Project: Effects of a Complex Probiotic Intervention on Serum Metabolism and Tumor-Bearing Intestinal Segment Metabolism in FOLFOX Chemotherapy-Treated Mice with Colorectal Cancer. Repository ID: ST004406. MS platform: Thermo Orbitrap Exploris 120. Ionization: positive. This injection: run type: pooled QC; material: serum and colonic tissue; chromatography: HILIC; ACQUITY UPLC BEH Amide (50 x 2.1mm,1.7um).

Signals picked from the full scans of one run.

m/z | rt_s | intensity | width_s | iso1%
74.097 | 9 | 1.3e7 | 10 | -
429.373 | 12 | 5.6e6 | 3 | -
369.352 | 13 | 6.9e6 | 2 | -
255.065 | 14 | 8.4e6 | 2 | -
134.060 | 15 | 9.1e6 | 5 | -
702.213 | 15 | 9.4e8 | 3 | 66
776.232 | 15 | 6.9e8 | 3 | 73
850.251 | 15 | 3.5e8 | 3 | 79
924.269 | 15 | 1.3e8 | 3 | 91
86.248 | 15 | 3.4e7 | 2 | -
612.163 | 15 | 3.1e7 | 3 | -
78.135 | 15 | 3.0e7 | 2 | -
86.360 | 15 | 2.4e7 | 2 | -
686.181 | 15 | 2.1e7 | 2 | 69
536.165 | 15 | 2.1e7 | 3 | -
613.164 | 15 | 2.0e7 | 2 | -
78.246 | 15 | 1.9e7 | 2 | -
94.473 | 15 | 1.7e7 | 3 | -
86.471 | 15 | 1.5e7 | 2 | -
593.158 | 15 | 1.5e7 | 3 | 45
610.184 | 15 | 1.3e7 | 3 | -
70.022 | 15 | 1.3e7 | 3 | -
656.226 | 15 | 1.3e7 | 3 | 52
663.454 | 15 | 1.2e7 | 3 | 43
94.584 | 15 | 1.1e7 | 2 | -
359.028 | 15 | 1.0e7 | 3 | 19
730.244 | 15 | 9.8e6 | 3 | 64
760.200 | 15 | 8.5e6 | 2 | -
308.025 | 15 | 8.5e6 | 3 | -
667.176 | 15 | 7.8e6 | 3 | -
94.695 | 15 | 7.5e6 | 3 | -
680.480 | 15 | 7.3e6 | 3 | 46
78.357 | 15 | 6.9e6 | 2 | -
836.197 | 15 | 6.6e6 | 2 | 63
741.194 | 15 | 6.6e6 | 2 | 51
668.177 | 15 | 6.2e6 | 2 | -
86.582 | 15 | 6.0e6 | 2 | -
707.169 | 15 | 5.9e6 | 3 | 53
503.107 | 15 | 5.9e6 | 2 | -
633.151 | 15 | 5.7e6 | 3 | -
805.264 | 15 | 5.5e6 | 3 | 68
804.263 | 15 | 5.3e6 | 3 | -
505.086 | 15 | 5.1e6 | 3 | -
415.036 | 15 | 4.9e6 | 2 | -
669.176 | 15 | 4.9e6 | 2 | -
723.143 | 15 | 4.9e6 | 3 | 66
431.067 | 15 | 4.7e6 | 3 | 36
579.104 | 15 | 4.5e6 | 3 | -
764.178 | 15 | 4.5e6 | 2 | -
700.254 | 15 | 4.3e6 | 2 | -
653.123 | 15 | 4.2e6 | 2 | -
684.202 | 15 | 4.0e6 | 3 | -
375.094 | 15 | 4.0e6 | 3 | -
94.806 | 15 | 3.8e6 | 2 | -
650.125 | 15 | 3.8e6 | 3 | -
797.161 | 15 | 3.7e6 | 3 | 46
628.195 | 16 | 8.7e8 | 3 | 60
554.176 | 16 | 3.6e8 | 3 | 52
371.101 | 16 | 2.7e8 | 3 | 33
445.120 | 16 | 7.3e7 | 3 | 38
463.131 | 16 | 6.8e7 | 3 | 40
223.064 | 16 | 5.3e7 | 3 | -
998.289 | 16 | 5.3e7 | 3 | 96
355.070 | 16 | 5.1e7 | 3 | 27
429.373 | 16 | 4.3e7 | 3 | -
297.082 | 16 | 4.1e7 | 3 | -
299.062 | 16 | 3.1e7 | 3 | -
480.157 | 16 | 2.9e7 | 2 | 39
519.139 | 16 | 2.7e7 | 3 | 45
430.378 | 16 | 2.5e7 | 3 | 26
248.059 | 16 | 2.3e7 | 3 | -
1072.308 | 16 | 1.8e7 | 3 | 96
539.146 | 16 | 1.5e7 | 3 | 39
369.351 | 16 | 1.4e7 | 2 | 34
429.088 | 16 | 1.4e7 | 3 | 47
636.556 | 16 | 1.1e7 | 3 | -
167.055 | 16 | 1.0e7 | 3 | -
658.540 | 16 | 1.0e7 | 3 | -
634.540 | 16 | 9.9e6 | 3 | -
445.368 | 16 | 9.4e6 | 3 | 30
682.540 | 16 | 9.4e6 | 3 | -
225.043 | 16 | 9.1e6 | 3 | -
298.082 | 16 | 8.7e6 | 3 | -
582.207 | 16 | 7.8e6 | 3 | -
322.077 | 16 | 7.2e6 | 3 | 26
224.063 | 16 | 6.6e6 | 3 | -
660.555 | 16 | 6.5e6 | 3 | -
1147.327 | 16 | 6.5e6 | 3 | 72
225.061 | 16 | 6.1e6 | 3 | -
684.555 | 16 | 6.1e6 | 3 | 46
300.061 | 16 | 6.1e6 | 3 | -
1146.326 | 16 | 5.6e6 | 3 | -
299.079 | 16 | 5.6e6 | 3 | -
281.052 | 16 | 5.5e6 | 3 | -
708.512 | 16 | 5.4e6 | 3 | 51
649.124 | 16 | 5.3e6 | 3 | -
102.697 | 16 | 5.2e6 | 3 | -
389.112 | 16 | 5.0e6 | 3 | -
301.058 | 16 | 5.0e6 | 3 | -
920.769 | 16 | 4.9e6 | 3 | 60
559.132 | 16 | 4.7e6 | 3 | -
149.045 | 16 | 4.5e6 | 3 | -
70.133 | 16 | 4.3e6 | 3 | -
102.808 | 16 | 4.2e6 | 3 | -
241.074 | 16 | 4.1e6 | 3 | -
73.046 | 16 | 4.1e6 | 3 | -
634.151 | 16 | 3.8e6 | 3 | 57
249.058 | 16 | 3.8e6 | 3 | -
944.770 | 16 | 3.6e6 | 3 | 60
338.342 | 17 | 1.3e8 | 3 | -
393.286 | 17 | 3.0e7 | 2 | -
352.321 | 17 | 2.7e7 | 2 | -
376.259 | 17 | 2.4e7 | 2 | -
354.337 | 17 | 1.8e7 | 4 | -
336.326 | 17 | 1.8e7 | 2 | -
226.180 | 17 | 1.2e7 | 4 | -
228.196 | 17 | 7.6e6 | 4 | -
898.785 | 17 | 4.7e6 | 3 | -
282.279 | 17 | 4.5e6 | 2 | -
896.769 | 17 | 3.6e6 | 3 | 80
415.212 | 17 | 3.8e8 | 3 | 26
460.269 | 17 | 9.8e7 | 3 | -
758.569 | 19 | 1.2e9 | 2 | 47
806.569 | 19 | 6.3e8 | 2 | 51
782.569 | 19 | 5.8e8 | 2 | 48
786.600 | 19 | 5.7e8 | 2 | 47
784.583 | 19 | 3.9e8 | 2 | 45
810.600 | 19 | 3.0e8 | 2 | 47
834.600 | 19 | 1.8e8 | 2 | 52
832.584 | 19 | 9.5e7 | 2 | 52
734.569 | 19 | 3.3e7 | 3 | 50
756.553 | 19 | 3.0e7 | 2 | 42
772.584 | 19 | 2.8e7 | 2 | 49
780.552 | 19 | 2.1e7 | 3 | 49
89.731 | 19 | 1.6e7 | 2 | -
90.067 | 19 | 1.4e7 | 2 | -
87.064 | 19 | 1.4e7 | 2 | -
830.568 | 19 | 1.3e7 | 2 | 68
796.584 | 19 | 1.3e7 | 2 | 47
794.605 | 19 | 1.3e7 | 2 | 51
87.512 | 19 | 1.3e7 | 2 | -
804.552 | 19 | 1.3e7 | 2 | 46
84.510 | 19 | 1.2e7 | 2 | -
800.616 | 19 | 1.1e7 | 3 | 56
820.584 | 19 | 1.0e7 | 2 | 50
766.574 | 19 | 9.8e6 | 2 | 59
768.590 | 19 | 8.7e6 | 2 | 43
792.590 | 19 | 8.0e6 | 2 | 53
87.288 | 19 | 7.6e6 | 2 | -
318.300 | 19 | 7.6e6 | 3 | 14
92.734 | 19 | 7.6e6 | 2 | -
84.621 | 19 | 6.3e6 | 2 | -
90.179 | 19 | 6.2e6 | 2 | -
746.606 | 19 | 6.0e6 | 2 | 43
744.553 | 19 | 5.9e6 | 2 | 51
89.843 | 19 | 5.7e6 | 2 | -
770.566 | 19 | 5.7e6 | 2 | 41
732.553 | 19 | 5.5e6 | 2 | 34
798.596 | 19 | 5.1e6 | 2 | 47
844.525 | 19 | 4.6e6 | 3 | 39
860.616 | 19 | 4.4e6 | 2 | 53
790.574 | 19 | 4.3e6 | 2 | -
776.560 | 19 | 4.2e6 | 2 | 38
92.510 | 19 | 4.0e6 | 2 | -
824.616 | 19 | 4.0e6 | 2 | 47
92.845 | 19 | 3.9e6 | 2 | -
184.073 | 19 | 3.9e6 | 2 | -
752.559 | 19 | 3.9e6 | 3 | 46
854.569 | 19 | 3.8e6 | 2 | 43
362.326 | 19 | 3.8e6 | 2 | -
796.525 | 19 | 6.9e6 | 3 | 51
828.552 | 19 | 5.4e6 | 3 | 52
824.556 | 19 | 4.1e6 | 3 | 47
807.635 | 20 | 9.1e6 | 3 | 52
805.622 | 20 | 6.3e6 | 3 | -
703.575 | 21 | 4.6e7 | 3 | 45
813.684 | 21 | 1.5e7 | 4 | 54
731.606 | 21 | 8.6e6 | 3 | 42
811.668 | 21 | 7.9e6 | 3 | 57
701.559 | 21 | 3.9e6 | 3 | 41
169.076 | 23 | 5.0e7 | 3 | 12
171.092 | 23 | 2.0e7 | 3 | 12
203.081 | 23 | 9.0e6 | 3 | 11
130.065 | 23 | 4.9e6 | 3 | 10
191.081 | 23 | 4.3e6 | 3 | 12
184.060 | 23 | 3.7e6 | 3 | -
319.227 | 24 | 2.8e7 | 2 | 22
301.216 | 24 | 1.3e7 | 2 | 21
343.226 | 24 | 7.6e6 | 3 | -
233.128 | 24 | 6.9e6 | 3 | -
223.154 | 24 | 5.8e6 | 3 | 10
341.209 | 24 | 5.2e6 | 3 | 21
174.079 | 24 | 3.6e6 | 3 | -
173.071 | 25 | 8.0e7 | 3 | 11
175.087 | 25 | 2.0e7 | 3 | 11
303.232 | 25 | 1.8e7 | 2 | 22
108.056 | 25 | 6.9e6 | 9 | 6
158.060 | 25 | 4.6e6 | 5 | 11
327.232 | 25 | 4.6e6 | 3 | 31
505.306 | 25 | 4.3e6 | 2 | -
192.159 | 25 | 2.1e7 | 3 | 10
302.305 | 25 | 1.9e7 | 3 | -
288.290 | 25 | 1.4e7 | 2 | -
346.331 | 25 | 8.7e6 | 2 | -
209.138 | 25 | 4.9e6 | 3 | -
316.321 | 25 | 3.8e6 | 3 | -
274.274 | 26 | 2.7e8 | 2 | 18
318.300 | 26 | 2.4e8 | 3 | 20
362.326 | 26 | 7.5e7 | 2 | 22
74.096 | 26 | 1.8e7 | 9 | 5
304.284 | 26 | 4.2e6 | 4 | 19
700.572 | 27 | 3.5e7 | 2 | -
246.243 | 27 | 1.2e7 | 3 | -
535.035 | 27 | 6.4e6 | 2 | 29
290.269 | 27 | 6.0e6 | 2 | 17
811.669 | 27 | 5.1e6 | 7 | 53
682.561 | 27 | 4.3e6 | 2 | -
123.055 | 27 | 6.9e7 | 3 | 7
703.575 | 27 | 3.3e7 | 8 | 43
195.123 | 27 | 3.2e7 | 3 | 9
406.352 | 27 | 1.6e7 | 3 | 24
813.684 | 27 | 1.1e7 | 8 | 51
151.096 | 27 | 1.0e7 | 3 | 7
217.104 | 27 | 7.1e6 | 3 | 8
731.606 | 27 | 5.2e6 | 8 | 42
807.637 | 27 | 4.3e6 | 7 | 51
218.092 | 27 | 4.0e6 | 7 | 13
240.180 | 27 | 3.9e6 | 3 | -
127.080 | 28 | 3.5e7 | 3 | 7
218.211 | 28 | 1.8e7 | 3 | 12
74.096 | 28 | 1.5e7 | 4 | -
239.149 | 28 | 1.3e7 | 3 | 13
262.237 | 28 | 5.9e6 | 3 | 15
450.379 | 28 | 4.9e6 | 3 | 26
256.175 | 28 | 3.9e6 | 3 | -
253.143 | 28 | 3.6e6 | 4 | 14
283.175 | 29 | 1.0e7 | 3 | 13
282.279 | 29 | 9.9e6 | 3 | 20
300.289 | 29 | 8.9e6 | 3 | 20
300.201 | 29 | 7.9e6 | 3 | 12
321.131 | 29 | 3.6e6 | 3 | 16
344.228 | 29 | 1.7e7 | 3 | 16
327.201 | 30 | 6.4e6 | 3 | 15
388.254 | 31 | 2.7e7 | 3 | 16
111.055 | 31 | 7.4e6 | 7 | 6
432.280 | 31 | 2.3e7 | 3 | 20
126.066 | 31 | 3.5e6 | 3 | -
476.306 | 32 | 1.7e7 | 3 | 22
848.654 | 32 | 1.5e7 | 3 | 53
816.589 | 32 | 1.2e7 | 3 | 52
846.638 | 32 | 1.1e7 | 3 | 50
878.569 | 32 | 4.6e6 | 3 | -
874.667 | 32 | 4.0e6 | 3 | 57
818.605 | 33 | 3.4e7 | 3 | 54
790.574 | 33 | 2.7e7 | 3 | 51
854.568 | 33 | 2.5e7 | 3 | 53
792.589 | 33 | 2.2e7 | 3 | 47
820.621 | 33 | 2.0e7 | 3 | 45
860.614 | 33 | 1.9e7 | 3 | 49
856.581 | 33 | 1.5e7 | 3 | 49
858.598 | 33 | 1.3e7 | 3 | 54
822.636 | 33 | 1.2e7 | 3 | 45
824.653 | 33 | 8.8e6 | 3 | 45
520.332 | 33 | 8.6e6 | 4 | 25
804.591 | 33 | 6.9e6 | 2 | 53
780.590 | 33 | 6.0e6 | 4 | 46
810.599 | 33 | 7.6e8 | 3 | 50
834.599 | 33 | 6.3e8 | 3 | 52
832.584 | 33 | 3.1e8 | 3 | 53
830.568 | 33 | 4.2e7 | 3 | 57
794.605 | 33 | 4.0e7 | 3 | 50
766.573 | 33 | 3.8e7 | 3 | 46
90.067 | 33 | 3.6e7 | 3 | -
820.584 | 33 | 3.0e7 | 3 | 50
92.734 | 33 | 2.8e7 | 3 | -
92.845 | 33 | 1.5e7 | 3 | -
776.558 | 33 | 1.5e7 | 3 | 48
824.614 | 33 | 9.8e6 | 3 | 65
848.555 | 33 | 6.3e6 | 3 | 43
872.555 | 33 | 4.7e6 | 3 | 52
90.290 | 33 | 3.9e6 | 3 | -
774.542 | 33 | 3.7e6 | 3 | 64
806.569 | 34 | 1.3e9 | 3 | 51
89.619 | 34 | 6.3e7 | 3 | -
86.952 | 34 | 4.0e7 | 2 | -
89.731 | 34 | 3.4e7 | 3 | -
796.584 | 34 | 2.8e7 | 3 | 47
768.589 | 34 | 2.0e7 | 4 | 43
828.551 | 34 | 1.6e7 | 3 | 53
89.843 | 34 | 1.5e7 | 3 | -
87.400 | 34 | 1.1e7 | 3 | -
844.524 | 34 | 9.6e6 | 3 | 50
752.558 | 34 | 9.6e6 | 4 | 52
89.955 | 34 | 7.4e6 | 3 | -
332.331 | 34 | 6.1e6 | 3 | -
778.573 | 34 | 6.0e6 | 5 | 69
782.569 | 35 | 1.0e9 | 3 | 49
804.552 | 35 | 2.5e7 | 3 | 54
748.527 | 35 | 8.8e6 | 3 | 51
820.524 | 35 | 6.9e6 | 3 | 56
724.526 | 35 | 5.5e6 | 4 | 46
750.541 | 35 | 5.5e6 | 5 | 42
742.573 | 35 | 4.5e6 | 4 | 47
792.551 | 35 | 3.8e6 | 5 | 67
786.599 | 35 | 1.1e9 | 4 | 47
784.583 | 35 | 6.6e8 | 4 | 46
87.400 | 35 | 5.0e7 | 3 | -
800.615 | 35 | 2.1e7 | 4 | 51
84.510 | 35 | 1.7e7 | 3 | -
304.299 | 35 | 1.7e7 | 3 | 27
87.288 | 35 | 1.4e7 | 3 | -
824.556 | 35 | 7.7e6 | 4 | 38
822.539 | 35 | 5.8e6 | 3 | 49
825.559 | 35 | 3.6e6 | 7 | -
772.584 | 36 | 5.1e7 | 4 | 48
746.606 | 36 | 1.1e7 | 4 | 45
770.568 | 36 | 1.1e7 | 4 | 45
744.590 | 36 | 6.8e6 | 5 | 36
184.073 | 36 | 5.7e6 | 5 | -
768.551 | 36 | 4.0e6 | 4 | -
758.569 | 37 | 2.5e9 | 4 | 46
756.553 | 37 | 5.5e7 | 4 | 46
84.397 | 37 | 5.5e7 | 3 | -
780.551 | 37 | 4.4e7 | 5 | 47
84.510 | 37 | 3.2e7 | 2 | -
796.525 | 37 | 1.8e7 | 7 | 58
84.621 | 37 | 1.3e7 | 3 | -
734.569 | 37 | 1.4e8 | 4 | 45
732.552 | 37 | 1.7e7 | 5 | 38
744.553 | 37 | 1.6e7 | 5 | 45
746.568 | 37 | 7.7e6 | 5 | 43
730.538 | 37 | 7.0e6 | 4 | 45
81.619 | 37 | 6.8e6 | 3 | -
720.590 | 37 | 3.8e6 | 4 | 42
111.055 | 44 | 5.7e6 | 9 | 6
108.056 | 44 | 4.0e6 | 19 | 6
230.248 | 45 | 5.6e6 | 5 | 15
74.096 | 48 | 1.0e7 | 7 | -
192.048 | 48 | 3.9e6 | 5 | 10
188.201 | 51 | 3.6e6 | 6 | 12
74.096 | 55 | 9.6e6 | 7 | -
150.113 | 57 | 3.7e6 | 3 | 6
235.108 | 62 | 6.5e6 | 5 | 13
218.081 | 62 | 4.2e6 | 5 | 13
184.064 | 63 | 4.2e6 | 6 | 5
139.050 | 63 | 4.9e6 | 6 | 7
74.096 | 67 | 1.1e7 | 28 | 5
154.061 | 68 | 6.2e6 | 5 | 6
286.103 | 68 | 5.1e6 | 5 | 13
113.035 | 69 | 5.5e6 | 4 | 4
285.047 | 72 | 5.8e6 | 22 | -
114.066 | 73 | 1.5e8 | 3 | 0
287.044 | 73 | 3.6e6 | 21 | -
709.072 | 73 | 1.6e7 | 19 | 10
336.053 | 73 | 8.0e6 | 15 | -
179.040 | 73 | 7.5e6 | 15 | -
444.056 | 73 | 3.8e6 | 20 | -
707.075 | 73 | 3.7e6 | 19 | -
713.066 | 74 | 3.8e7 | 19 | 10
711.069 | 74 | 3.2e7 | 19 | 11
717.060 | 74 | 1.7e7 | 20 | 7
338.050 | 74 | 1.6e7 | 16 | -
340.047 | 74 | 1.3e7 | 15 | -
115.069 | 74 | 8.0e6 | 6 | 6
177.043 | 74 | 7.9e6 | 14 | -
227.125 | 74 | 6.6e6 | 5 | 8
342.044 | 74 | 5.6e6 | 15 | -
1194.090 | 74 | 5.2e6 | 19 | -
1192.093 | 74 | 4.6e6 | 19 | 18
1196.087 | 74 | 4.5e6 | 20 | -
446.053 | 74 | 4.3e6 | 20 | -
250.104 | 75 | 5.5e6 | 5 | 10
137.046 | 75 | 7.3e7 | 7 | 5
426.357 | 87 | 1.5e7 | 11 | 27
155.174 | 87 | 7.1e6 | 3 | 6
805.621 | 87 | 8.8e6 | 16 | -
807.636 | 89 | 1.4e7 | 13 | 53
806.624 | 89 | 4.6e6 | 16 | -
159.051 | 90 | 4.0e6 | 5 | 5
424.342 | 91 | 7.2e6 | 10 | 27
400.342 | 93 | 8.7e6 | 9 | 27
813.683 | 95 | 4.2e7 | 11 | 51
811.668 | 95 | 1.9e7 | 11 | 51
799.668 | 95 | 3.9e6 | 11 | 51
785.652 | 96 | 6.5e6 | 13 | 52
78.175 | 99 | 4.2e6 | 3 | -
74.096 | 101 | 7.4e6 | 9 | -
78.287 | 101 | 1.1e7 | 2 | -
194.081 | 101 | 8.1e6 | 3 | -
190.050 | 101 | 6.6e6 | 3 | -
729.590 | 102 | 3.5e7 | 4 | 44
727.572 | 102 | 9.2e6 | 4 | 51
372.311 | 102 | 7.5e6 | 5 | 22
759.636 | 102 | 7.5e6 | 4 | 47
370.295 | 102 | 6.9e6 | 5 | 28
81.290 | 102 | 6.9e6 | 3 | -
757.621 | 102 | 6.1e6 | 4 | 48
745.621 | 102 | 5.6e6 | 4 | 40
787.666 | 102 | 3.9e6 | 13 | 52
731.605 | 103 | 1.4e8 | 5 | 45
